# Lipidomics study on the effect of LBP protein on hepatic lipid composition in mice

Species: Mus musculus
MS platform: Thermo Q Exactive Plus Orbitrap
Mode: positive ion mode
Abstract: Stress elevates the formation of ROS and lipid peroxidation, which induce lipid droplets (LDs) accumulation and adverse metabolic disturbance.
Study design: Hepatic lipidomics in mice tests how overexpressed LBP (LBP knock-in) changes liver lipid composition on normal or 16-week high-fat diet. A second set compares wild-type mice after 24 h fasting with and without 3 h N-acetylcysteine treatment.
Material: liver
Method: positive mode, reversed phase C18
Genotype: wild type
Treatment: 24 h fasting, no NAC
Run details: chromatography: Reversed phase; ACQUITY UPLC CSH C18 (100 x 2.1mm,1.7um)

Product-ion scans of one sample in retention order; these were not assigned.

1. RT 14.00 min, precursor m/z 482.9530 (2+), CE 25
mz_values: [91.7485,140.1430,141.1465,413.3847,426.3923,482.9525,783.7119,825.7617,826.7648]
intensity_values: [32,448,24,38,37,348,27,999,373]

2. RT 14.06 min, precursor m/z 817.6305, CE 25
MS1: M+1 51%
mz_values: [81.0701,86.0967,93.0702,95.0856,109.1016,121.1014,163.1485,184.0731,185.0768,186.0779,301.2086,301.2413,337.2729,515.4088,517.4232,537.3896,539.4065,597.4896,599.5056,617.4583,619.4675,621.4846,817.6287]
intensity_values: [14,17,10,13,10,10,8,315,55,12,7,10,8,31,31,66,47,18,13,10,46,15,999]

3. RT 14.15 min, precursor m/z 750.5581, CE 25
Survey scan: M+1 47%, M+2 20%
mz_values: [88.1124,102.1278]
intensity_values: [999,46]

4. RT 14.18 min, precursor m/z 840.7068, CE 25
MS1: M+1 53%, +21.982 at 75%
mz_values: [81.0702,95.0859,109.1016,146.1196,184.0723,210.1609,264.2669,301.2413,339.8066,558.4153,569.4549,573.4722,624.4941,655.5641]
intensity_values: [543,520,422,262,579,291,731,512,312,307,295,295,334,999]

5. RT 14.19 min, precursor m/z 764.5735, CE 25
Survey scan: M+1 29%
mz_values: [102.1280,282.2777,623.5026]
intensity_values: [999,23,251]

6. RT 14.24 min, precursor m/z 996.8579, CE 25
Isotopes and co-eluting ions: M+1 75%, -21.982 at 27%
mz_values: [102.1280]
intensity_values: [999]

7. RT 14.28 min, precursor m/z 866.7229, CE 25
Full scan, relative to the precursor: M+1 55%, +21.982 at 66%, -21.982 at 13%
mz_values: [80.9481,81.0704,91.0174,95.0855,102.1282,107.9052,184.0722,213.0415,216.9211,274.2154,301.2351,463.1130,513.2571,575.5026,856.3484]
intensity_values: [685,542,338,607,533,345,800,363,559,419,999,389,402,499,421]

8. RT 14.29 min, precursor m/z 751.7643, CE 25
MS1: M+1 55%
mz_values: [88.1124,102.1279,264.2680,632.6339]
intensity_values: [24,999,54,25]

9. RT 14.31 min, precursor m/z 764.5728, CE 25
mz_values: [81.0703,91.0546,95.0858,102.1280,115.1229,313.2724,623.5030]
intensity_values: [22,21,33,999,33,23,407]

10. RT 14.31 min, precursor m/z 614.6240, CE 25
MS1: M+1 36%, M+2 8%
mz_values: [264.2678,614.6224]
intensity_values: [999,80]

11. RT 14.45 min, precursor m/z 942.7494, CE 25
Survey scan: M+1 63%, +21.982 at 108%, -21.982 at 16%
mz_values: [79.0546,81.0703,88.1124,91.0545,93.0703,95.0859,102.1280,105.0701,107.0860,109.1014,119.0855,121.1014,133.1013,135.1168,147.1176,159.1166,173.1318,301.2209,337.2733,367.2233,368.2257,575.5064,596.4764,597.4821,601.5179,602.5195,614.4858,615.4921,625.5098,645.4911,646.4924,647.4989,648.5041,661.4857,662.4908,686.4828]
intensity_values: [652,896,662,528,809,830,471,564,670,551,566,745,555,522,371,424,335,809,429,999,422,339,957,808,364,341,471,444,438,356,542,781,478,332,578,397]

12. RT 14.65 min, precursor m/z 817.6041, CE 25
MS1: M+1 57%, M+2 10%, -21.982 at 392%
mz_values: [81.0701,95.0859,184.0729,351.2290,467.4083,489.3908,518.4269,519.4323,520.4352,539.4097,561.3903,601.5125,602.5124,623.5062,645.4843,817.6161]
intensity_values: [7,9,14,13,20,16,7,11,10,7,24,7,9,8,23,999]

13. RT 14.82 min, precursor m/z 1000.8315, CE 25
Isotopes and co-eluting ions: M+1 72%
mz_values: [85.1016,102.1280]
intensity_values: [33,999]

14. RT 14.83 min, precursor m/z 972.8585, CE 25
mz_values: [102.1280,108.0760,643.4689,644.4677]
intensity_values: [999,20,20,35]

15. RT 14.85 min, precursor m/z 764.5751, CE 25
mz_values: [81.0703,83.0860,91.0547,93.0702,95.0858,102.1280,109.1014,301.2179,313.2740,465.3909,466.3970,467.4001,490.3970,491.4003,576.5049,577.5096,623.5030]
intensity_values: [46,26,27,24,49,999,25,22,22,20,42,40,52,49,64,124,439]

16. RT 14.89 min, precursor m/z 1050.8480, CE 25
mz_values: [85.1016,102.1279]
intensity_values: [26,999]

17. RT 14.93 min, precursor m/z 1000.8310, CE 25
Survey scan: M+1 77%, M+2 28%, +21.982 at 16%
mz_values: [85.1016,102.1279]
intensity_values: [20,999]

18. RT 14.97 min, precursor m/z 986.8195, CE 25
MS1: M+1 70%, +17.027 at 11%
mz_values: [88.0762,88.1124,102.1278,625.5189]
intensity_values: [25,999,23,30]

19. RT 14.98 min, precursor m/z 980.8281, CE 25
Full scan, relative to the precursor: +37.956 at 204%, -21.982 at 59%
mz_values: [88.1124,102.1280,291.2310,347.2578,655.4921,922.6987,963.7261]
intensity_values: [999,24,291,52,71,31,31]

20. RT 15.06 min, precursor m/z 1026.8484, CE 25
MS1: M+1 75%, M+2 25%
mz_values: [102.1280]
intensity_values: [999]

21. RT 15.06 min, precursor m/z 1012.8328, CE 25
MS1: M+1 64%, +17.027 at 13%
mz_values: [88.0763,88.1125]
intensity_values: [24,999]

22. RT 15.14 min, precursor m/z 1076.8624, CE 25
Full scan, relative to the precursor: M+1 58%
mz_values: [102.1280]
intensity_values: [999]

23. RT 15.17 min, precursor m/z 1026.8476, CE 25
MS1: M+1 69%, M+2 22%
mz_values: [102.1279]
intensity_values: [999]

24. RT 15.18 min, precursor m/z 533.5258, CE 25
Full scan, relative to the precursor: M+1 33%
mz_values: [533.3331,533.3735,533.5255,533.7158]
intensity_values: [8,6,999,6]

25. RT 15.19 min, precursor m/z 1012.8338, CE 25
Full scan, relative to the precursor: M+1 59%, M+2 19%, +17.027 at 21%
mz_values: [88.1125,623.5024]
intensity_values: [999,34]

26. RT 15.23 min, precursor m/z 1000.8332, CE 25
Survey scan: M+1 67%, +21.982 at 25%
mz_values: [88.1124,102.1279]
intensity_values: [36,999]

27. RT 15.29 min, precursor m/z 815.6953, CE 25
mz_values: [79.0548,81.0704,83.0860,85.1016,91.0544,93.0702,95.0859,97.1015,107.0857,109.1012,119.0856,121.1011,123.1167,133.1009,135.1165,161.1322,163.1482,184.0730,205.1584,206.1624,239.2363,313.2726,314.2770,493.4228,494.4262,517.4238,518.4280,519.4399,541.4241,542.4275,547.4713,548.4752,574.4902,575.5026,576.5056,578.5212]
intensity_values: [80,211,116,68,57,126,222,77,89,154,58,106,107,69,75,54,79,999,137,54,64,121,70,61,99,88,154,86,111,242,101,172,131,355,896,91]

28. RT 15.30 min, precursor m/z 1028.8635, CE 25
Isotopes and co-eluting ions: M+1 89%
mz_values: [102.1280,103.1312]
intensity_values: [999,23]

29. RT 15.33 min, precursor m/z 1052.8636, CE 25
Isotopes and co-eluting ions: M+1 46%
mz_values: [102.1280]
intensity_values: [999]

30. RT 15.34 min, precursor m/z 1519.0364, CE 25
mz_values: [79.0547,81.0703,83.0861,91.0544,93.0704,95.0859,105.0700,107.0856,109.1011,121.1014,123.1168,133.1009,135.1163,137.1320,149.1324,161.1322,163.1481,175.1478,263.2374,274.9686,278.9404,337.2728,599.5030,600.5068,601.5192,602.5215,603.5223,625.5186,626.5218,647.4954,649.5176,650.5213,651.5347,652.5413,895.4407,921.4493]
intensity_values: [98,267,48,67,121,255,65,92,119,117,103,64,93,43,64,56,71,48,96,49,54,41,332,290,487,468,50,999,874,58,353,390,224,208,51,69]

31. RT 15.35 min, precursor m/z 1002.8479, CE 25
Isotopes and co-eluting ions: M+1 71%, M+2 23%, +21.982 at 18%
mz_values: [102.1280]
intensity_values: [999]

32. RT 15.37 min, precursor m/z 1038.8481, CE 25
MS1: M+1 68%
mz_values: [88.1125]
intensity_values: [999]

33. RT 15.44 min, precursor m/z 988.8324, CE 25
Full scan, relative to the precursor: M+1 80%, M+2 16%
mz_values: [88.1125,599.5034]
intensity_values: [999,30]

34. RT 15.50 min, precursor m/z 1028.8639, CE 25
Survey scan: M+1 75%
mz_values: [102.1279]
intensity_values: [999]

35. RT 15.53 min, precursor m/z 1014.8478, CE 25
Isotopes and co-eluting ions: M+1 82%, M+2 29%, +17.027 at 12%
mz_values: [88.1124]
intensity_values: [999]

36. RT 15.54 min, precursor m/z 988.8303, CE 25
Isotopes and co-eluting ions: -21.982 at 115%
mz_values: [88.1124]
intensity_values: [999]

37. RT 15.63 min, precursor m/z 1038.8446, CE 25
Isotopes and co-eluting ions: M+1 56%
mz_values: [88.1125]
intensity_values: [999]

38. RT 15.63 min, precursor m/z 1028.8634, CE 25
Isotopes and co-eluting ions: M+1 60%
mz_values: [102.1280]
intensity_values: [999]

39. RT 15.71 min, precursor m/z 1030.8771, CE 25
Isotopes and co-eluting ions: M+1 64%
mz_values: [102.1279]
intensity_values: [999]

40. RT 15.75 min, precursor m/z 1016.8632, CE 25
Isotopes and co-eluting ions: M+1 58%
mz_values: [88.1124,102.1279]
intensity_values: [999,73]
